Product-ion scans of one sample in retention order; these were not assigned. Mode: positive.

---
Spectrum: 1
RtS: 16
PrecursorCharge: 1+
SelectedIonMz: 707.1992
mz_values: [98.9757, 158.9965, 170.9967, 173.0125, 177.0072, 182.9975, 185.0129, 189.0070, 194.9974, 201.0076, 203.0226, 219.0179, 231.0182, 239.0439, 243.0187, 261.0292, 279.0396, 291.0393, 321.0497, 383.0883, 545.1431, 707.1984]
intensity_values: [30, 33, 28, 25, 12, 8, 20, 11, 37, 36, 23, 8, 11, 9, 11, 28, 23, 8, 11, 64, 20, 100]

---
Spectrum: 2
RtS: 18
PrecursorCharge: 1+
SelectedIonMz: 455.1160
mz_values: [55.9884, 81.8918, 91.9103, 131.0982, 158.9967, 189.0069, 201.0077, 220.0237, 284.0587, 286.8199, 292.0472, 293.0537, 301.0530, 328.0581, 344.3378, 373.0728, 455.1162]
intensity_values: [1, 1, 1, 1, 1, 2, 2, 2, 5, 2, 16, 7, 2, 8, 2, 2, 100]

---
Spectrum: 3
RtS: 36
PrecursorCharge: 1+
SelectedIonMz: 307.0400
mz_values: [140.0082, 169.0648, 170.0727, 205.0420, 206.0569, 207.0389, 208.0422, 307.0417]
intensity_values: [2, 2, 10, 15, 9, 100, 26, 9]

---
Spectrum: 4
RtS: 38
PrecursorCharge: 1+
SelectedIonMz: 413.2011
mz_values: [67.0479, 69.9328, 70.0655, 106.9636, 135.0052, 365.1827, 369.1795, 383.1891, 413.2014]
intensity_values: [4, 4, 5, 4, 4, 5, 5, 15, 100]

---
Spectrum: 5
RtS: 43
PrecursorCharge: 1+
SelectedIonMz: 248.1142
mz_values: [84.9601, 104.0534, 160.0755, 174.9001, 192.0117, 192.9113, 210.9218, 215.0802, 224.9287, 230.1034, 238.9146, 248.1144]
intensity_values: [13, 3, 2, 7, 2, 15, 3, 3, 2, 17, 2, 100]

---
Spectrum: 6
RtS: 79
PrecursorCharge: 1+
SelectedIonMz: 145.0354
mz_values: [56.9655, 72.0812, 84.9599, 97.0077, 102.9704, 104.0088, 120.9809, 121.9663, 122.0193]
intensity_values: [2, 2, 100, 4, 18, 2, 5, 12, 71]

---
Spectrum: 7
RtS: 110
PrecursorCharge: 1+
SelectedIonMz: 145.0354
mz_values: [72.0813, 84.9599, 97.0077, 102.9703, 104.0084, 120.9808, 121.9661, 122.0194]
intensity_values: [2, 100, 7, 14, 4, 6, 9, 75]

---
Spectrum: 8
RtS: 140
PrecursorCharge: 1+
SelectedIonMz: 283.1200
mz_values: [56.9683, 77.9620, 86.0968, 89.0601, 120.0806, 188.1389, 212.1036, 224.8590, 265.1049]
intensity_values: [56, 64, 100, 84, 74, 70, 69, 70, 98]

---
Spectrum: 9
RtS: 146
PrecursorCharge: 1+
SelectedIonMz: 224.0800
mz_values: [67.0546, 125.0154, 126.0184, 138.9948, 141.0108, 151.0315, 153.0699, 154.0780, 163.0312, 165.0104, 179.0625, 180.0665, 189.0468, 206.0735, 207.0575, 208.0605, 224.0839]
intensity_values: [7, 84, 3, 3, 2, 3, 3, 3, 10, 4, 60, 3, 10, 11, 100, 6, 20]

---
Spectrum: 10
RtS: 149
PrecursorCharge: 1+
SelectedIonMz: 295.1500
mz_values: [58.0657, 86.0965, 91.0544, 95.0857, 121.0652, 158.0824, 164.0754, 168.0197, 202.1438, 213.1647, 277.1429, 295.1522]
intensity_values: [10, 12, 86, 8, 7, 7, 7, 7, 32, 15, 16, 100]

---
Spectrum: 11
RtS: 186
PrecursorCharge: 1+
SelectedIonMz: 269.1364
mz_values: [67.0548, 86.0178, 91.9124, 93.0698, 95.0855, 105.0700, 107.0494, 131.0856, 145.1011, 165.0178, 173.0968, 187.1118, 209.1170, 211.1470, 233.1175, 252.1598, 254.8805, 269.1368]
intensity_values: [5, 5, 7, 7, 6, 5, 11, 7, 12, 7, 7, 8, 7, 6, 8, 12, 6, 100]

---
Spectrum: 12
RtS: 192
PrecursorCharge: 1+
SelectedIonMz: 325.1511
mz_values: [50.9444, 84.8835, 107.0857, 146.0580, 202.0840, 206.1224, 281.1654]
intensity_values: [5, 6, 8, 11, 100, 8, 7]

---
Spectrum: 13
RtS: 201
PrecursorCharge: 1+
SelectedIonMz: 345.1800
mz_values: [70.0655, 91.0545, 110.0716, 144.1021, 178.0844, 190.0841, 199.1105, 202.0840, 230.1605, 281.0695, 327.1675, 327.2041, 328.1709, 340.8275, 345.1772]
intensity_values: [20, 3, 4, 3, 11, 19, 3, 5, 2, 4, 100, 4, 5, 3, 92]

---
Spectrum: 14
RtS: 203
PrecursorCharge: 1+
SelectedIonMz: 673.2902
mz_values: [164.0708, 180.1020, 271.1437, 285.1601, 343.1653, 344.1732, 345.1782, 469.2560, 548.2088, 673.2919]
intensity_values: [2, 4, 2, 5, 39, 100, 9, 2, 5, 11]

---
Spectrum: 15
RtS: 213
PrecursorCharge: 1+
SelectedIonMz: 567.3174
mz_values: [91.9125, 98.0593, 117.0101, 124.0769, 126.0910, 137.9340, 160.9445, 166.0862, 180.1019, 345.1812, 442.2345, 443.2391, 446.2852, 470.2647, 567.3107]
intensity_values: [6, 6, 5, 5, 9, 5, 5, 29, 9, 100, 47, 7, 9, 22, 54]

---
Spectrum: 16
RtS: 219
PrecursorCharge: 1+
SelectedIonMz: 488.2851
mz_values: [110.0716, 178.0980, 180.1024, 184.1086, 196.1083, 197.1114, 345.1461, 447.2731, 488.2904]
intensity_values: [10, 27, 3, 7, 100, 2, 3, 9, 17]

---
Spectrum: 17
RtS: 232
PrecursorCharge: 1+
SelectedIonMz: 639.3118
mz_values: [91.9132, 140.0681, 210.0515, 212.0659, 213.0708, 224.0455, 224.0663, 225.0687, 345.1553, 346.1593, 358.1786, 389.1454, 390.1477, 444.2716, 470.2399, 485.5299, 514.2302, 515.2332, 639.3126]
intensity_values: [4, 2, 3, 56, 3, 4, 83, 3, 100, 9, 3, 44, 5, 3, 17, 3, 37, 4, 11]

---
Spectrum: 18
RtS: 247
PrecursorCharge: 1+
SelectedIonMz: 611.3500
mz_values: [66.9620, 71.0499, 172.1126, 180.1021, 181.1060, 192.8196, 287.1392, 303.1707, 319.1651, 469.9436, 486.2594]
intensity_values: [5, 5, 7, 100, 8, 5, 12, 79, 62, 7, 13]

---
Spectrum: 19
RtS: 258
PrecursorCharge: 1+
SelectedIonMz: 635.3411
mz_values: [63.9346, 140.0691, 148.0735, 202.0839, 204.0639, 206.0791, 327.1687, 331.1629, 332.1671, 375.8407, 541.2199, 635.3482]
intensity_values: [2, 5, 23, 53, 19, 19, 20, 100, 5, 2, 3, 3]

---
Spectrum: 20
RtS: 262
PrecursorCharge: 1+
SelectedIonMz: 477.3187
mz_values: [75.0266, 81.0703, 107.0858, 123.1170, 149.1326, 157.1021, 159.1172, 175.1733, 215.0222, 282.0994, 441.5425]
intensity_values: [100, 60, 71, 82, 57, 65, 93, 56, 56, 60, 66]

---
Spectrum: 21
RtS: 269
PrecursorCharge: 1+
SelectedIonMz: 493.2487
mz_values: [91.9141, 102.1150, 159.1167, 270.7050, 345.2630, 411.2199, 447.2420, 453.2570, 465.2504, 482.9991]
intensity_values: [17, 11, 15, 17, 14, 26, 79, 17, 100, 13]

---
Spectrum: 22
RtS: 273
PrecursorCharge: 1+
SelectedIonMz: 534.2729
mz_values: [91.9140, 119.9225, 140.0688, 429.2304, 447.2426, 465.2537, 466.2579, 511.2610]
intensity_values: [9, 7, 11, 23, 53, 100, 14, 12]

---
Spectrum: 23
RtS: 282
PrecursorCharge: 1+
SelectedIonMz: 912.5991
mz_values: [431.2770, 432.2819, 502.2943, 503.3000, 504.3118, 505.3155]
intensity_values: [83, 12, 5, 11, 100, 11]

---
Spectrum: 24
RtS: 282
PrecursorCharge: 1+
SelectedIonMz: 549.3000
mz_values: [84.9919, 91.9123, 140.0681, 148.8220, 180.1020, 226.8161, 249.1268, 280.9081, 405.8943, 424.2221, 481.7621, 509.2201]
intensity_values: [15, 31, 100, 16, 24, 20, 22, 18, 17, 79, 21, 26]

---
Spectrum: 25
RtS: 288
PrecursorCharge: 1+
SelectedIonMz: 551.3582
mz_values: [63.0902, 126.0914, 134.0965, 135.1001, 180.1019, 181.1046, 259.1802, 305.1863, 320.8442, 374.1537, 442.5135]
intensity_values: [2, 3, 100, 3, 80, 3, 18, 3, 3, 3, 3]

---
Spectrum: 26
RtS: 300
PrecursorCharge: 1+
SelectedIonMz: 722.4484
mz_values: [162.0911, 166.0867, 168.1021, 180.1020, 181.1058, 245.1663, 287.1753, 288.1607, 293.1834, 305.1861, 430.2702, 431.2735]
intensity_values: [3, 3, 12, 100, 2, 2, 7, 2, 3, 25, 32, 2]

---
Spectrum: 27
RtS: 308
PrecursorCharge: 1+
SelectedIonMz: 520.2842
mz_values: [93.0695, 123.0609, 168.1020, 180.1005, 232.8997, 246.2533, 293.1838, 311.0183, 332.1907, 379.0276, 410.2579, 427.4332, 485.5675, 520.2808]
intensity_values: [27, 28, 100, 33, 28, 29, 40, 27, 27, 27, 26, 26, 33, 63]

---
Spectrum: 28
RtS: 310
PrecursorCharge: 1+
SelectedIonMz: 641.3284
mz_values: [202.0845, 212.0661, 224.0663, 225.0699, 315.1680, 337.1501, 338.1526, 349.1509]
intensity_values: [3, 36, 100, 6, 18, 64, 7, 11]

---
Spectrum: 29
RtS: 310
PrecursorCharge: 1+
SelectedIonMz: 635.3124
mz_values: [140.0692, 150.1720, 206.0487, 224.0603, 242.0705, 254.0716, 331.1378, 343.1413, 349.1442, 350.1476, 367.1552, 385.1451, 456.2159, 462.3208, 463.3255, 476.1864, 479.2354, 492.4000, 509.1016, 510.2290, 628.6298, 632.7756]
intensity_values: [2, 2, 3, 17, 4, 2, 11, 4, 100, 9, 32, 5, 4, 3, 3, 2, 2, 2, 3, 17, 2, 2]

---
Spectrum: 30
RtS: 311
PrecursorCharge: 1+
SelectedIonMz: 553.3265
mz_values: [53.9650, 56.9310, 91.9127, 95.0861, 108.0810, 116.9946, 150.0916, 168.1023, 169.1060, 180.1022, 201.1286, 243.1381, 261.1486, 262.1547, 275.1734, 293.1860, 294.1881, 468.1308, 525.5526, 553.3254]
intensity_values: [3, 3, 5, 4, 8, 3, 4, 100, 4, 21, 6, 4, 81, 3, 4, 68, 4, 3, 3, 13]

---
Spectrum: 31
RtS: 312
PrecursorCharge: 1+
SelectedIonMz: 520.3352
mz_values: [91.9137, 95.0355, 107.8436, 120.9341, 183.8809, 520.3340]
intensity_values: [2, 2, 2, 2, 2, 100]

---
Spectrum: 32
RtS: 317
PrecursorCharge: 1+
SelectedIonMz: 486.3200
mz_values: [70.0654, 74.0366, 91.9110, 109.1012, 131.0857, 343.3351, 445.2927, 446.2973]
intensity_values: [4, 3, 4, 4, 4, 3, 100, 20]

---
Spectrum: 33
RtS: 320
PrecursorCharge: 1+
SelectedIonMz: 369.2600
mz_values: [50.0231, 95.0859, 109.1012, 111.0014, 120.1108, 133.1014, 135.1172, 159.1172, 161.1328, 269.2236, 305.1416, 323.2390, 369.2617]
intensity_values: [2, 6, 3, 3, 3, 4, 5, 3, 4, 3, 4, 4, 100]

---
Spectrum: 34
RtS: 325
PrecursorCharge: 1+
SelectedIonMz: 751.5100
mz_values: [361.2330, 362.2375, 369.1422, 435.2488, 436.2545]
intensity_values: [100, 10, 2, 50, 3]

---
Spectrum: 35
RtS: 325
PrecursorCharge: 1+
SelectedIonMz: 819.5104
mz_values: [51.0303, 53.9494, 80.0769, 91.9115, 258.8806, 419.1689, 429.2380, 447.2431, 465.2534, 606.7657]
intensity_values: [6, 6, 6, 14, 7, 7, 100, 60, 15, 9]

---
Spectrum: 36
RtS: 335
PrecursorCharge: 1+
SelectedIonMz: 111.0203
mz_values: [55.0548, 56.9652, 70.9422, 72.9375, 77.9991, 87.0043, 88.0044, 89.0023, 93.0700, 96.0097, 97.0096]
intensity_values: [3, 4, 3, 3, 8, 100, 37, 4, 3, 8, 15]

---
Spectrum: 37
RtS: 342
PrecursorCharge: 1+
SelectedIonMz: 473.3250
mz_values: [80.9481, 81.0702, 95.0860, 107.0863, 121.1011, 123.1172, 127.8551, 137.0971, 149.0969, 157.8529, 165.0925, 203.1802, 256.8527, 347.2058, 431.2491, 437.2643, 449.2598, 450.2612, 455.3191]
intensity_values: [100, 3, 3, 5, 4, 4, 3, 3, 5, 3, 3, 4, 3, 3, 6, 6, 11, 5, 4]

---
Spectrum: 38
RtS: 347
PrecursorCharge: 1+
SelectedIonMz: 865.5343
mz_values: [51.0542, 80.9481, 82.9451, 91.9136, 435.2496, 437.2652, 468.6671, 473.2385, 475.2386]
intensity_values: [3, 100, 43, 6, 6, 19, 4, 31, 5]

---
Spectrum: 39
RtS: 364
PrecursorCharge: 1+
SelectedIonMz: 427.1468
mz_values: [95.0856, 149.0963, 343.2263, 359.1599, 360.1628]
intensity_values: [3, 39, 6, 100, 12]

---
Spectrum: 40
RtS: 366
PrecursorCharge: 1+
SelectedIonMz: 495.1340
mz_values: [83.0491, 95.0444, 184.0730, 343.1185, 359.1600, 360.1639, 364.0559, 427.1483]
intensity_values: [3, 3, 27, 3, 100, 13, 3, 4]

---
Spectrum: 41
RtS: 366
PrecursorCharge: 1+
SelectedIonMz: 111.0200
mz_values: [67.0545, 70.9421, 77.9990, 87.0042, 88.0044, 89.0021, 93.0448, 96.0094, 97.0096, 98.0072]
intensity_values: [3, 4, 11, 100, 48, 9, 2, 10, 21, 7]

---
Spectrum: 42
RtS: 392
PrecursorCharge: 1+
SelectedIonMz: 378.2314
mz_values: [69.0706, 91.0544, 319.1947, 319.2306, 320.1979, 337.2050, 338.2081, 355.2159, 356.2194, 378.2311]
intensity_values: [2, 2, 53, 3, 3, 100, 11, 69, 9, 3]

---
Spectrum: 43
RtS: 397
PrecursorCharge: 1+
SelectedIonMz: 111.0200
mz_values: [55.0547, 69.0703, 77.9990, 78.9989, 82.0649, 87.0042, 88.0043, 89.0020, 96.0095, 97.0097, 98.0075]
intensity_values: [3, 9, 10, 2, 2, 100, 66, 3, 13, 40, 4]

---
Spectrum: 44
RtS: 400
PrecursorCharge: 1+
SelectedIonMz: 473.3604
mz_values: [64.9780, 82.9197, 86.9025, 88.0619, 88.0808, 91.9120, 121.1019, 142.1879, 152.0319, 178.0064, 183.1815, 188.8103, 189.9069, 200.9526, 289.0400, 359.9789, 473.3605]
intensity_values: [45, 6, 5, 5, 5, 8, 6, 5, 9, 7, 7, 6, 6, 42, 7, 7, 100]

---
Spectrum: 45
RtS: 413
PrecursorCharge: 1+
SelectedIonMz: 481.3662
mz_values: [59.9646, 116.8823, 118.0524, 147.9851, 168.0604, 176.8352, 345.2372, 346.2417, 424.5193, 441.3331, 481.3672]
intensity_values: [6, 8, 7, 7, 9, 8, 100, 9, 7, 56, 70]

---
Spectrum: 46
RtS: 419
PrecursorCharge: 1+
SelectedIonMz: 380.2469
mz_values: [77.0598, 80.9082, 81.0902, 84.0868, 90.0347, 202.0319, 321.2092, 339.2209, 357.2306]
intensity_values: [4, 4, 4, 4, 4, 4, 44, 100, 50]

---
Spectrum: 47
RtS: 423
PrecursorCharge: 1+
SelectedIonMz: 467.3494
mz_values: [51.8935, 52.0411, 64.9779, 70.0655, 70.9033, 76.1058, 144.1327, 194.9337, 262.9221, 301.1510, 313.2929, 367.2618, 467.3492]
intensity_values: [5, 5, 11, 25, 6, 6, 7, 8, 11, 8, 8, 34, 100]

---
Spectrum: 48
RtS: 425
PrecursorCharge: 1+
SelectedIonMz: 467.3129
mz_values: [55.9798, 58.9191, 64.9779, 70.0654, 72.8877, 91.9099, 222.0155, 262.9232, 290.7086, 308.2960, 336.2924, 367.2620, 456.3932, 467.3148]
intensity_values: [5, 5, 10, 100, 5, 6, 7, 6, 5, 7, 8, 32, 5, 62]

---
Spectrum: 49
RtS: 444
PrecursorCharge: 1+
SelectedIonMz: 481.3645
mz_values: [60.0164, 82.9451, 89.0403, 91.9120, 99.8910, 103.1068, 150.0927, 150.1046, 191.1047, 205.7786, 251.3094, 313.2497, 329.2446, 381.2762]
intensity_values: [11, 14, 13, 16, 13, 13, 14, 14, 71, 16, 15, 27, 100, 31]

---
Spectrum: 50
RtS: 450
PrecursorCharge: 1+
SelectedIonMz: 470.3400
mz_values: [63.9678, 156.0867, 157.1427, 165.0915, 181.1569, 198.9862, 229.7406, 266.2102, 321.2759, 369.2769, 413.3228, 470.3356]
intensity_values: [3, 4, 4, 6, 3, 4, 5, 4, 27, 18, 4, 100]

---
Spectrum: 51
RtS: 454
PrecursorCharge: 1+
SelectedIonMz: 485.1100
mz_values: [55.0790, 64.9781, 238.9039, 249.8677, 287.3505, 321.2770, 337.9779, 485.1129]
intensity_values: [2, 3, 3, 3, 3, 3, 3, 100]

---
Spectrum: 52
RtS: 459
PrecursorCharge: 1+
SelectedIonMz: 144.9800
mz_values: [62.9296, 103.9557, 121.9663, 144.9824]
intensity_values: [19, 12, 100, 5]

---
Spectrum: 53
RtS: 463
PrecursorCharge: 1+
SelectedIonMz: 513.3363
mz_values: [112.1138, 125.1550, 145.9383, 172.0467, 179.1044, 361.2169, 372.9948, 400.0252, 471.3624, 513.3387]
intensity_values: [6, 6, 6, 6, 32, 14, 6, 7, 7, 100]

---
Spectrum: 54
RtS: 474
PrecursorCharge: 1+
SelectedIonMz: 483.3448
mz_values: [52.0417, 64.9780, 65.0400, 233.9292, 315.7151, 383.2925, 384.2953, 465.3346, 483.3392]
intensity_values: [2, 2, 2, 2, 2, 74, 9, 9, 100]

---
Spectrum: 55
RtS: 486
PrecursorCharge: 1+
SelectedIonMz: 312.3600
mz_values: [62.0217, 73.0290, 81.0707, 83.0859, 85.1012, 91.1179, 91.9089, 95.0854, 138.9200, 184.8894, 205.8862, 253.0284, 312.3616]
intensity_values: [5, 11, 4, 6, 5, 5, 6, 7, 5, 11, 6, 6, 100]

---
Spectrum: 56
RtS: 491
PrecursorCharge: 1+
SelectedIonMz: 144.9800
mz_values: [62.9296, 103.9557, 121.9663, 144.9824]
intensity_values: [19, 11, 100, 5]

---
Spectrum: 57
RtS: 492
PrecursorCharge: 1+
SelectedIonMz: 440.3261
mz_values: [70.9414, 71.9566, 90.9769, 158.0340, 158.9651, 305.2824, 440.3265]
intensity_values: [1, 1, 5, 25, 2, 11, 100]

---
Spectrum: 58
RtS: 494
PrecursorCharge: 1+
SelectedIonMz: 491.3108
mz_values: [82.9451, 90.9768, 141.0732, 298.3453, 341.2440, 491.3112]
intensity_values: [4, 16, 5, 3, 25, 100]

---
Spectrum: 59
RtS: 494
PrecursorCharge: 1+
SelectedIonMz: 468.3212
mz_values: [89.0603, 91.9119, 172.0486, 213.0898, 319.2605, 331.7336, 375.6746, 442.2482, 468.3204]
intensity_values: [4, 5, 7, 5, 22, 5, 4, 4, 100]

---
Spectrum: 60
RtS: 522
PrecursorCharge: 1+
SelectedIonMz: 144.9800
mz_values: [62.9295, 103.9556, 121.9662, 144.9823]
intensity_values: [17, 13, 100, 6]

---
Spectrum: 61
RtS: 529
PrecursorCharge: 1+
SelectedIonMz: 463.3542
mz_values: [64.9778, 83.0908, 90.9769, 142.9702, 185.1790, 188.1254, 238.1991, 311.2339, 358.7711, 463.3559]
intensity_values: [5, 4, 5, 4, 4, 4, 4, 17, 5, 100]

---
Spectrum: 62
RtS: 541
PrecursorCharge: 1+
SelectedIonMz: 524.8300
mz_values: [75.0063, 91.9125, 103.8604, 178.1915, 184.8888, 252.8760, 320.8641]
intensity_values: [5, 7, 6, 5, 100, 70, 27]

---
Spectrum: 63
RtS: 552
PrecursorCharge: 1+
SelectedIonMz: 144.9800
mz_values: [62.9295, 103.9556, 121.9662, 144.9823]
intensity_values: [18, 11, 100, 6]

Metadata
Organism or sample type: Rattus norvegicus
Mass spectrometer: Q Exactive
Preparation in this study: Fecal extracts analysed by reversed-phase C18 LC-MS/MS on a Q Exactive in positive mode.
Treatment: prebiotic diet
Setting: chronic disruption of rhythms
Material: feces
Project: ONR Primary - Rat - fecal
